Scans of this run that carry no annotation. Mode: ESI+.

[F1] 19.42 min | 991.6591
478.3416,1577 / 496.3885,9999 / 510.4675,674 / 599.4244,3618 / 932.6541,290

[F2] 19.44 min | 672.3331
424.1104,2291 / 612.4197,4635 / 616.5444,2838 / 617.3937,9999 / 628.5593,3616 / 630.5435,2863 / 640.5221,2073 / 653.6903,2552 / 654.4049,2871 / 655.3811,3269

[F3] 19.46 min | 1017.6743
104.1057,1904 / 184.0707,9999 / 478.3224,468 / 496.3327,2251 / 522.3475,552

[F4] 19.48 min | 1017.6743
478.3779,1401 / 496.3526,9179 / 497.2144,300 / 504.3752,1077 / 510.4677,800 / 522.4781,9999 / 536.3862,501 / 625.4792,4636 / 679.5021,830 / 958.7373,282

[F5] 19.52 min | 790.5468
265.1395,273 / 309.2165,280 / 315.2700,804 / 353.1429,281 / 591.3732,886 / 605.5796,5927 / 685.5970,300 / 731.6025,488 / 772.4515,503 / 773.5319,9999

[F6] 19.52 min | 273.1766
116.9665,695 / 241.0594,66 / 255.0000,87 / 255.1701,198 / 255.2086,51 / 273.1769,9999

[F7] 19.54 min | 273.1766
161.2092,3832 / 179.1982,4213 / 215.1172,2650 / 217.1578,4882 / 227.1415,5642 / 228.2600,7064 / 231.9344,4357 / 241.0646,8113 / 245.1412,4030 / 255.2165,9999

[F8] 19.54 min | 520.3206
104.1058,5991 / 105.1090,1747 / 106.1094,207 / 146.9798,420 / 184.0708,1665 / 460.2453,2197 / 461.2478,9999 / 520.3184,2839

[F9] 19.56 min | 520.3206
184.0691,2031 / 428.1540,293 / 460.2639,3049 / 461.3423,9999 / 475.4799,373 / 478.3552,393 / 479.3537,289 / 502.3944,4689 / 503.3676,1245 / 511.2457,446

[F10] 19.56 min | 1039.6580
104.1057,7441 / 146.9797,8461 / 313.2701,965 / 339.2845,3501 / 361.2667,287 / 459.2417,9999 / 485.2568,5961 / 518.3121,685 / 544.3281,803

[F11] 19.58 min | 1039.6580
459.2558,1198 / 485.3539,2125 / 518.3884,9032 / 536.4408,330 / 544.3065,9999 / 625.5369,915 / 811.3280,402 / 968.5532,418 / 980.6462,384 / 1021.9764,561

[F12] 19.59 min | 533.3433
313.1991,2196 / 432.4254,1130 / 474.3915,4299 / 480.8577,1002 / 487.3246,1404 / 488.4029,9999 / 515.3414,3684 / 516.3385,1311 / 524.2703,1372 / 533.3491,7782

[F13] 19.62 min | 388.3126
224.2683,4821 / 269.2157,6381 / 270.2349,1908 / 300.1136,2424 / 318.2551,2668 / 346.3995,3486 / 356.2812,2229 / 367.6625,2607 / 370.2042,9999 / 371.1905,6044

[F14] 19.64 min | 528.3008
93.0687,584 / 104.1058,1528 / 121.0996,625 / 131.0837,662 / 201.1092,564 / 283.2587,689 / 339.2848,760 / 356.2901,1307 / 387.2843,9999 / 469.2877,922

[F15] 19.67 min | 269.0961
126.0810,406 / 157.1525,473 / 171.1606,521 / 185.1986,602 / 194.9345,394 / 209.2318,755 / 211.2141,595 / 233.2257,2261 / 250.2045,1022 / 251.2073,9999

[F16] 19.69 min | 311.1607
134.9611,9999 / 161.1198,3315 / 177.1749,496 / 233.1835,1343 / 249.1818,360 / 251.1944,1909 / 255.1454,523 / 275.2701,1359 / 279.2020,666 / 293.2091,1988

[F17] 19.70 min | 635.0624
114.0535,8476 / 115.0567,2472 / 133.0842,5209 / 138.0531,3996 / 139.0562,2678 / 156.0636,2529 / 170.0788,9999 / 171.0821,7504 / 184.0706,4138 / 484.3561,5239

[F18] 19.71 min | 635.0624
170.0682,1316 / 171.0513,3508 / 184.0241,770 / 416.2485,869 / 575.3085,827 / 576.3179,829 / 579.4170,709 / 613.1074,659 / 616.5786,1988 / 617.4940,9999

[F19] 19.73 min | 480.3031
95.0843,284 / 104.1058,234 / 121.0995,232 / 163.0132,265 / 265.2488,345 / 269.1923,266 / 287.2028,359 / 339.2846,9999 / 420.2535,1210 / 421.2560,251

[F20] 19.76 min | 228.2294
102.0750,3288 / 116.1495,1200 / 128.1172,4973 / 146.9783,1634 / 168.1033,3630 / 169.1629,2900 / 175.1067,4245 / 185.9673,1644 / 193.2036,3369 / 210.1466,9999

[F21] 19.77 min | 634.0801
110.0586,1216 / 114.0535,6323 / 138.0530,3720 / 142.0843,580 / 156.0634,2049 / 170.0787,9999 / 184.0706,480 / 518.0326,434 / 546.0275,695 / 634.0791,1362

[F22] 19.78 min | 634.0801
138.0367,1119 / 170.0004,9999 / 293.2909,430 / 573.2193,355 / 574.0994,2267 / 589.3581,543 / 602.0892,5761 / 615.6631,609 / 616.5007,339 / 617.4623,454

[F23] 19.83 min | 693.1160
184.0595,5610 / 450.2238,918 / 482.3578,837 / 633.3990,1698 / 636.4172,1667 / 649.1885,2202 / 649.9062,1182 / 674.5582,2585 / 675.5320,9999 / 676.4796,1288

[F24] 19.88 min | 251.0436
117.1257,1329 / 123.1422,1924 / 135.0692,716 / 153.0417,659 / 175.0899,3540 / 191.2027,1006 / 209.0452,1014 / 215.2336,1394 / 233.1490,9999 / 234.1258,842

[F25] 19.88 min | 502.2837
120.9646,4941 / 145.9957,478 / 164.0061,6225 / 195.0002,358 / 339.2848,9999 / 361.2666,1283 / 459.2421,7612 / 502.2792,669

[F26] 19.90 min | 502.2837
163.9675,799 / 361.2679,448 / 379.3895,213 / 441.2642,239 / 459.2984,9999 / 484.3257,1581 / 485.3651,1126

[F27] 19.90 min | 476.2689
120.9646,387 / 145.9958,239 / 195.0001,265 / 313.2695,1114 / 415.2164,1426 / 433.2265,9999 / 476.2679,616

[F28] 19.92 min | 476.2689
415.2223,9999 / 416.1423,426 / 433.2070,8207 / 434.2572,324 / 458.2869,2115 / 459.2733,535

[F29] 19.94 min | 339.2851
93.0687,2854 / 95.0843,7592 / 97.0999,5122 / 107.0841,2898 / 109.0998,4848 / 111.1152,2229 / 121.0995,6523 / 135.1149,6035 / 149.1303,2881 / 339.2844,9999

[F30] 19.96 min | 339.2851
95.0754,1420 / 97.0734,1105 / 121.0997,1036 / 135.1655,1908 / 149.0992,1388 / 163.1648,1251 / 177.2081,1114 / 247.1932,4035 / 265.2250,9999 / 321.2808,7680

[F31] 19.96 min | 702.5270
97.0999,400 / 117.0894,1140 / 131.0684,543 / 133.0841,9999 / 177.1096,2452 / 184.0707,1354 / 330.9563,2710 / 339.2849,826 / 390.0290,1763 / 541.3262,1145

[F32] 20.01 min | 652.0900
115.0739,3986 / 125.0577,290 / 143.0683,9999 / 171.0628,2116 / 184.0707,2210 / 351.6945,218 / 408.7567,223 / 428.7633,226 / 547.0476,652 / 631.9100,262

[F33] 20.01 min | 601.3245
104.1056,1775 / 107.0478,2608 / 163.1093,3178 / 219.1711,9608 / 262.0470,9999 / 263.0485,4161 / 264.0947,1137 / 282.1042,3088 / 340.2874,1067 / 388.1441,1163

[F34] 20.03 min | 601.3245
262.0172,9999 / 263.0994,5024 / 388.1925,4098 / 472.2491,3111 / 528.3130,3622 / 543.2731,7351 / 557.4037,2200 / 565.7357,3675 / 582.7155,2921 / 583.4119,8378

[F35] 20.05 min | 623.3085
282.9686,1208 / 381.2692,250 / 443.2531,9999 / 449.2303,292 / 463.3687,213 / 477.3970,950 / 491.3720,542 / 505.3573,221 / 605.3888,1234

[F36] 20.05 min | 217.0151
111.0426,355 / 114.0898,408 / 138.9908,514 / 155.0680,1289 / 157.0948,298 / 161.0937,241 / 173.0784,908 / 177.0058,1288 / 187.0009,375 / 217.0149,9999

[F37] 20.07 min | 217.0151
72.0333,444 / 147.1640,485 / 155.1465,655 / 157.1019,9999 / 161.1372,508 / 173.1398,1206 / 175.1929,630 / 176.0178,1589 / 198.1499,405 / 199.1301,3171

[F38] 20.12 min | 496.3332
104.1057,5214 / 184.0706,9999 / 258.1065,245 / 285.1696,207 / 313.2692,355 / 478.3223,930 / 496.3326,2014

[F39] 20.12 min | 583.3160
104.1056,1931 / 155.0082,3840 / 184.0709,2514 / 219.1710,9999 / 273.1758,2834 / 285.9551,823 / 341.3006,2484 / 471.1233,4660 / 498.2493,1546 / 583.3109,1847

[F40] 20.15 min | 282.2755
83.0864,955 / 107.0892,614 / 184.1707,782 / 211.1289,1717 / 240.1263,538 / 246.2828,503 / 247.2780,2508 / 252.2982,9058 / 264.2362,9999 / 265.1941,5762

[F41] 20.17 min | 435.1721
98.9830,2077 / 183.0390,718 / 207.9727,355 / 210.9469,474 / 223.9749,791 / 224.9756,9999 / 228.9991,1051 / 431.1399,388 / 433.1554,1232 / 435.1713,3628

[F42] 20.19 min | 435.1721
210.9326,1048 / 228.9531,6913 / 320.9632,3034 / 322.8851,9999 / 324.9457,2839 / 377.2637,881 / 379.1708,5693 / 399.1669,2676 / 417.2191,5117 / 433.1096,3008

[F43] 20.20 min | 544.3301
104.1058,5449 / 146.9798,1063 / 339.2848,535 / 485.2572,9999 / 544.3290,785

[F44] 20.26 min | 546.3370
104.1057,5131 / 105.1089,1535 / 146.9797,1758 / 184.0706,1308 / 339.2852,325 / 340.2880,365 / 341.2915,696 / 486.2607,2300 / 487.2631,9999 / 546.3328,361

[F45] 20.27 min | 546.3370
184.0161,493 / 485.3035,396 / 486.3310,3025 / 487.3166,9999 / 528.3745,3916 / 529.3990,3205 / 537.9067,240

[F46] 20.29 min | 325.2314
182.8052,1179 / 205.0902,1925 / 247.0662,1439 / 253.2386,1318 / 264.9791,3066 / 267.1058,1291 / 289.2473,1302 / 297.1358,1158 / 307.2564,9999 / 308.3079,1601

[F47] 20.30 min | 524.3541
104.1058,5283 / 105.1090,1810 / 184.0708,9999 / 185.0744,3901 / 186.0750,2624 / 506.3439,1617 / 524.3542,6342

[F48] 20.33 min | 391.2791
148.9501,7236 / 167.0372,1300 / 261.1519,2074 / 279.0539,9999 / 330.8174,538 / 332.8962,649 / 334.7400,492 / 350.0593,519 / 363.3615,333 / 373.2612,2402

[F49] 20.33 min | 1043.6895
104.1058,6435 / 184.0708,9999 / 258.1066,276 / 339.2848,232 / 504.3376,1763 / 522.3477,9159

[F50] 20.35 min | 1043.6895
504.3368,1622 / 522.3578,9999 / 536.4607,801 / 625.4718,3486

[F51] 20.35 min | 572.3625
104.1058,4841 / 124.9983,258 / 184.0708,9999 / 215.1247,1171 / 258.1067,273 / 283.2592,1338 / 554.3522,668 / 572.3646,809

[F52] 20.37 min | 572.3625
183.9985,1855 / 215.0378,784 / 283.2110,1088 / 372.2991,216 / 554.3622,9999 / 555.4633,945

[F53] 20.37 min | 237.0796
116.9666,9052 / 134.9769,1105 / 152.9871,277 / 195.0335,9999

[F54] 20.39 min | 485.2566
146.9798,2600 / 176.9899,81 / 339.2848,1734 / 361.2664,114 / 441.2317,343 / 485.2568,9999

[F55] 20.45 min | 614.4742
97.1001,449 / 111.1154,390 / 117.0896,1064 / 131.0684,361 / 133.0842,9999 / 156.1003,320 / 177.1097,2700 / 221.1355,310 / 271.2587,330 / 415.2475,265

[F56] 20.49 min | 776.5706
512.1740,1305 / 591.6748,9999 / 679.4961,1417 / 700.6345,1660 / 717.1489,3903 / 718.5665,1409 / 729.7896,1936 / 733.7916,1481 / 758.6776,3388 / 759.4720,5082

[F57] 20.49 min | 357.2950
115.0375,9999 / 227.9219,1046 / 267.9641,3136 / 268.9922,1476 / 285.0040,2027 / 286.0062,1567 / 287.0029,9242 / 316.8535,8367 / 326.8506,1320 / 339.2323,1263

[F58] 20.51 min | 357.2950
115.0069,3239 / 245.1329,6786 / 269.0752,4160 / 282.2962,3657 / 297.1983,2807 / 311.2713,1689 / 315.3219,1660 / 321.3567,4062 / 339.1523,9999 / 340.1375,2588

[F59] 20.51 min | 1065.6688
104.1056,6225 / 146.9798,2142 / 205.8897,655 / 331.2483,633 / 339.2905,1095 / 385.1577,799 / 485.2574,9999 / 545.3990,633 / 744.9758,671 / 917.8207,731

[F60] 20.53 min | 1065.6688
485.3319,1880 / 536.4794,1228 / 544.3570,9999 / 545.3556,567 / 563.4872,204 / 625.4805,700 / 890.0090,402 / 990.4564,213 / 1002.7230,231 / 1042.4246,251

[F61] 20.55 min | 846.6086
368.2816,531 / 544.4189,695 / 605.7166,646 / 661.7089,9999 / 748.6064,731 / 759.7678,754 / 802.4661,931 / 811.6211,1037 / 828.6388,2455 / 829.5697,1185

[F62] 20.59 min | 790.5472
184.0621,526 / 483.4113,427 / 582.1864,522 / 583.4379,419 / 591.4117,1094 / 605.5620,9999 / 731.6262,928 / 746.4958,594 / 772.5109,744 / 773.6140,1844

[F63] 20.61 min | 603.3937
415.1992,381 / 518.3675,1415 / 529.2509,295 / 542.2131,489 / 543.2806,348 / 544.6205,648 / 545.3658,9999 / 567.5684,337 / 585.3744,967 / 586.3926,461

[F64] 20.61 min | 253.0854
95.0845,3820 / 108.9252,7018 / 109.0997,3483 / 116.9666,4558 / 132.9613,1760 / 168.9816,9999 / 192.9999,2072 / 195.0332,3247 / 229.9204,9215 / 239.9154,2136

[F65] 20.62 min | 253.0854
174.9754,1178 / 193.0705,2971 / 195.0775,6098 / 197.2417,686 / 207.2009,1858 / 210.9785,5497 / 217.2525,866 / 225.1830,687 / 235.2487,9999 / 236.1479,886

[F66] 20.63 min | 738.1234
109.0634,5048 / 137.0578,9999 / 141.0890,2759 / 151.0732,2966 / 155.0680,5497 / 165.0523,1681 / 169.0834,2121 / 184.0705,9574 / 197.0779,7377 / 215.1241,943

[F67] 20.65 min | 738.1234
197.0328,1061 / 257.0561,2021 / 639.5756,378 / 659.6276,692 / 661.0250,857 / 689.0291,9999 / 693.5581,355 / 719.6270,1473 / 720.5881,2707 / 721.1887,6376

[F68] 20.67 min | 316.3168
117.1115,513 / 118.0946,442 / 188.1949,337 / 194.1312,568 / 257.2225,384 / 270.3221,637 / 285.2852,326 / 298.2840,1722 / 299.2845,1088 / 316.3200,9999

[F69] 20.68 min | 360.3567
119.0841,8617 / 240.2653,3315 / 360.3582,9999

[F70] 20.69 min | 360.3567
119.0228,3402 / 240.1941,9999 / 242.2340,395 / 342.0457,226

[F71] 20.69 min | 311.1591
105.0322,160 / 107.0477,202 / 135.0423,7206 / 161.0939,6323 / 177.0521,689 / 203.1035,280 / 255.0981,283 / 311.1599,9999

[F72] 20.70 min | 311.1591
134.9681,9999 / 161.0454,3164 / 165.2059,282 / 176.9883,404 / 233.1840,353 / 237.2051,306 / 251.1599,438 / 255.1526,643 / 275.2513,484 / 293.2391,1233

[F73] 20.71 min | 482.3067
104.1057,9999 / 133.0842,756 / 177.1097,258 / 184.0707,1221 / 283.1714,665 / 339.2847,743 / 340.2881,510 / 341.2913,2766

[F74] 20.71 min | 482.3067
104.0714,795 / 283.2170,792 / 339.3004,555 / 340.2799,595 / 341.2712,2236 / 421.2924,296 / 462.3473,431 / 463.3497,467 / 464.3009,9999 / 465.3846,2524

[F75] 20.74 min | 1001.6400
522.4344,9120 / 899.4861,3474 / 916.5494,3684 / 939.7905,4789 / 940.6631,4299 / 942.8826,3315 / 943.8287,3035 / 982.8502,5088 / 983.6201,5512 / 984.4885,9999

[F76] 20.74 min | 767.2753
214.9496,406 / 359.0419,463 / 369.0628,220 / 399.0725,9999 / 415.1031,1236 / 417.0828,1089 / 433.1135,4887 / 767.2782,559

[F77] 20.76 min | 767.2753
399.1336,2928 / 415.0807,9999 / 750.8459,245

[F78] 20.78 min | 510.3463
183.9713,5776 / 255.1796,558 / 423.3314,326 / 453.0657,200 / 492.3517,9999 / 493.3503,4790

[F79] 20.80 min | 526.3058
106.0485,6489 / 133.0841,3576 / 155.0082,1910 / 173.0184,587 / 177.1095,822 / 327.1966,445 / 341.3004,9999 / 354.2962,793 / 465.2189,912 / 483.2383,900

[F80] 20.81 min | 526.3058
327.1508,441 / 341.2656,2293 / 421.2090,653 / 465.2395,292 / 507.6689,518 / 508.2961,9999 / 509.3941,3027

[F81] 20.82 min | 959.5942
339.3608,1100 / 462.3627,2129 / 480.3422,9999 / 941.5800,395

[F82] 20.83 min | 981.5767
274.9524,680 / 292.9631,508 / 330.9789,485 / 339.2839,1716 / 441.2308,1577 / 459.2415,9999 / 502.2785,697 / 539.1920,1302 / 595.2220,889 / 859.4590,558

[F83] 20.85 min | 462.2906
121.0996,536 / 155.0083,8627 / 247.2384,1224 / 265.2491,4262 / 290.2804,1437 / 308.2906,6244 / 339.2848,904 / 419.2495,1485 / 444.2826,1493 / 462.2923,9999

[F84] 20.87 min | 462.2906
247.1904,311 / 265.2448,643 / 308.3478,1814 / 313.2000,257 / 339.3098,222 / 419.2241,9999 / 433.3184,342 / 444.2238,7470 / 445.1751,2590 / 453.8091,369

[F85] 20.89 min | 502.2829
441.2942,9999 / 459.2533,8085 / 459.8823,263 / 484.3176,1763 / 485.3813,315

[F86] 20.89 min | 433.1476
98.9830,1389 / 147.1148,474 / 208.9501,248 / 210.9471,369 / 215.1398,245 / 244.9939,1078 / 279.1103,245 / 321.0240,543 / 377.0863,952 / 433.1481,9999

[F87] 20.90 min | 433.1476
215.0997,868 / 223.1228,876 / 245.0503,861 / 271.1893,814 / 279.1031,2903 / 320.9598,5878 / 322.8718,1932 / 335.1432,4543 / 377.0414,9999 / 415.3053,445

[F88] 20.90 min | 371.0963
116.9665,2356 / 159.0120,259 / 195.0333,9999 / 266.9956,682 / 268.9462,815 / 282.2751,453 / 285.0058,3933 / 310.9924,560 / 329.0027,435 / 355.0653,2059

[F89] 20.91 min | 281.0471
95.0844,124 / 109.0996,110 / 123.1151,82 / 149.1307,78 / 245.2231,338 / 246.2265,277 / 263.2334,481 / 264.2367,493 / 265.0155,127 / 281.0476,9999

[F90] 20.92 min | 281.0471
108.8486,1248 / 135.1182,1479 / 138.1788,1339 / 156.0076,1432 / 163.1304,1255 / 167.0948,1230 / 179.1436,1670 / 238.1805,2005 / 245.2796,9999 / 264.2961,7927

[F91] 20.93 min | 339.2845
93.0688,528 / 95.0844,1767 / 97.1000,1102 / 107.0842,566 / 109.0999,1194 / 111.1154,476 / 121.0996,1361 / 135.1151,1182 / 149.1304,627 / 339.2849,9999

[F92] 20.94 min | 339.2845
95.0870,1576 / 139.1001,1199 / 149.1314,1566 / 247.2361,1373 / 265.1901,4611 / 279.1870,1492 / 283.2603,931 / 295.3388,760 / 321.2835,6884 / 339.2865,9999

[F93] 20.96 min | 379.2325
193.1633,1737 / 221.2795,2109 / 294.0396,1995 / 302.1130,2424 / 311.3230,3607 / 312.8969,1822 / 319.1830,5066 / 323.0419,9999 / 361.4189,9888 / 365.1514,4495

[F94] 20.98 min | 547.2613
104.1056,266 / 184.0708,9999 / 207.9957,1106 / 341.3011,1058 / 443.2468,760 / 461.2577,3293

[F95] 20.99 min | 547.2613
184.0041,6215 / 207.9208,1291 / 443.2643,6459 / 461.3210,4494 / 491.3339,613 / 492.2768,770 / 503.4503,562 / 530.3540,9999 / 531.3997,1377 / 539.9430,596

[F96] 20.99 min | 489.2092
117.0086,444 / 147.0187,1672 / 165.0287,492 / 175.0130,227 / 241.0592,328 / 321.0244,6440 / 347.0758,217 / 377.0866,9999 / 433.1482,2135 / 489.2095,4167

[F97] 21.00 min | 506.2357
104.1057,9999 / 108.0430,1062 / 178.0050,750 / 184.0708,4542 / 224.1838,757 / 250.2498,2748 / 365.2998,6242 / 447.2714,2996 / 463.2507,1120 / 475.9269,782

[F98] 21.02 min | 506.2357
184.1422,260 / 365.2959,3432 / 377.1471,355 / 433.1081,1186 / 461.2153,262 / 488.4124,3198 / 489.2603,9999 / 495.8224,336

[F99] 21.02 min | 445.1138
105.0322,2820 / 124.9982,1509 / 149.0429,4357 / 163.0134,2236 / 225.0392,1466 / 283.2593,3432 / 284.2624,1366 / 307.1432,1360 / 341.0131,7319 / 359.0234,9999

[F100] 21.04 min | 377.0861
91.0532,428 / 117.0086,746 / 147.0188,9149 / 165.0291,2966 / 175.0132,1886 / 223.0489,1445 / 241.0593,1564 / 244.9942,467 / 321.0247,9999 / 377.0869,4672

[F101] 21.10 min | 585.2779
385.2663,673 / 481.2956,868 / 510.5192,738 / 523.7111,859 / 525.3400,2890 / 550.2271,746 / 566.4082,1223 / 567.3532,9999 / 568.4329,3481 / 576.1182,923

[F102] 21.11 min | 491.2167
176.9893,374 / 184.0711,238 / 322.0274,325 / 323.0302,321 / 377.0879,267 / 378.0898,1255 / 379.0919,2021 / 434.1511,1140 / 435.1538,4321 / 491.2116,9999

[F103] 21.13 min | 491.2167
377.0955,225 / 378.1141,1900 / 379.0935,3396 / 402.7036,267 / 431.3734,261 / 433.0704,246 / 434.2729,2907 / 435.2246,9999 / 475.0757,526 / 483.0054,336

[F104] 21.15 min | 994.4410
393.2639,1961 / 906.4825,2468 / 909.5154,3335 / 933.7037,3112 / 935.3638,2827 / 950.0330,1914 / 962.8383,1809 / 975.6498,2932 / 976.4211,9999 / 977.2843,1993

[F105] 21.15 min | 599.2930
107.0478,1645 / 111.0900,347 / 133.0841,336 / 163.1095,7055 / 184.0698,300 / 210.8177,216 / 219.1711,9999 / 236.0049,212 / 308.1180,296 / 334.8948,376

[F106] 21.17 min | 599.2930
455.3822,483 / 470.2799,9999 / 494.4695,543 / 520.3817,540 / 526.3138,2832 / 541.1467,859 / 543.3141,530 / 563.5480,716 / 581.4461,1416 / 582.3743,775

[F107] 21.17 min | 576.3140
119.0840,9999 / 133.0630,994 / 133.0836,1367 / 263.1245,762 / 277.2128,1144 / 377.0874,5169 / 433.1484,8732 / 514.2305,1871 / 515.2315,1090 / 517.2874,801

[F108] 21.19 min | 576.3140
413.2895,765 / 433.1005,9999 / 518.4603,862 / 520.1301,895 / 531.3486,4443 / 541.4485,724 / 557.4808,756 / 558.3760,2790 / 559.3290,4704 / 567.8050,1255

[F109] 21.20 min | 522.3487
104.1058,4870 / 184.0708,9999 / 258.1065,221 / 339.2848,279 / 504.3378,897 / 522.3477,1914

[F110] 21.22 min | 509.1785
215.1371,559 / 271.1689,2163 / 279.1083,1509 / 321.0399,1108 / 335.1376,6049 / 397.0423,1916 / 422.2656,615 / 453.1247,9999 / 491.3644,720 / 509.1749,9784

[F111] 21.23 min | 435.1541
98.9830,1416 / 147.1148,659 / 224.9755,423 / 244.9939,712 / 245.9973,610 / 246.9984,1061 / 323.0293,494 / 378.0895,404 / 379.0916,1166 / 435.1533,9999

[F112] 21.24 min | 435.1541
229.0395,865 / 320.9876,1802 / 322.9732,5810 / 324.9043,1594 / 335.1338,972 / 337.1604,3496 / 377.1939,768 / 378.1832,2306 / 379.1224,9999 / 417.3178,691

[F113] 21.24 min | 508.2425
104.1056,2895 / 147.1149,2468 / 155.0082,9999 / 184.0711,1921 / 223.0483,1797 / 239.0436,1577 / 267.2631,1230 / 321.0237,9569 / 397.0534,1689 / 453.1141,3413

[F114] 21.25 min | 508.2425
367.2994,615 / 371.1832,611 / 421.3024,9999 / 423.0962,766 / 445.2224,2143 / 448.2692,633 / 453.1926,1359 / 463.1016,5141 / 490.2962,3640 / 491.3020,5981

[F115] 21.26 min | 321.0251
119.0241,399 / 129.0084,407 / 135.0189,372 / 147.0187,9999 / 165.0289,3051 / 175.0130,2438 / 223.0487,826 / 241.0591,983 / 254.9782,346 / 321.0245,3383

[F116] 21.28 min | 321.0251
143.0622,495 / 146.9676,9999 / 175.0363,757 / 210.9538,347 / 223.0766,1778 / 240.9846,4289 / 255.0670,1976 / 285.2609,301 / 302.9086,1193 / 306.7972,301

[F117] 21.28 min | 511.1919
455.1287,2329 / 456.1326,9999

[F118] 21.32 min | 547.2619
435.2228,722 / 442.3342,911 / 476.1965,696 / 487.3675,1940 / 491.1555,9999 / 507.8917,1594 / 528.3392,1055 / 529.3757,8520 / 530.4247,7138 / 538.8649,2306

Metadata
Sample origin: Homo sapiens
MS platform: LTQ Orbitrap Velos
Study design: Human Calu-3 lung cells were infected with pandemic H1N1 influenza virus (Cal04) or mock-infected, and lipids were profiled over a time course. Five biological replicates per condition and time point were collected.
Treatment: pandemic H1N1 influenza virus (Cal04)
Time: 7 h
Extract: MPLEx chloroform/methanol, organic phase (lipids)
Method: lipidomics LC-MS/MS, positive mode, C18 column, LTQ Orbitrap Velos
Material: cultured lung cells, lipid extract
Strain: Calu-3
Project: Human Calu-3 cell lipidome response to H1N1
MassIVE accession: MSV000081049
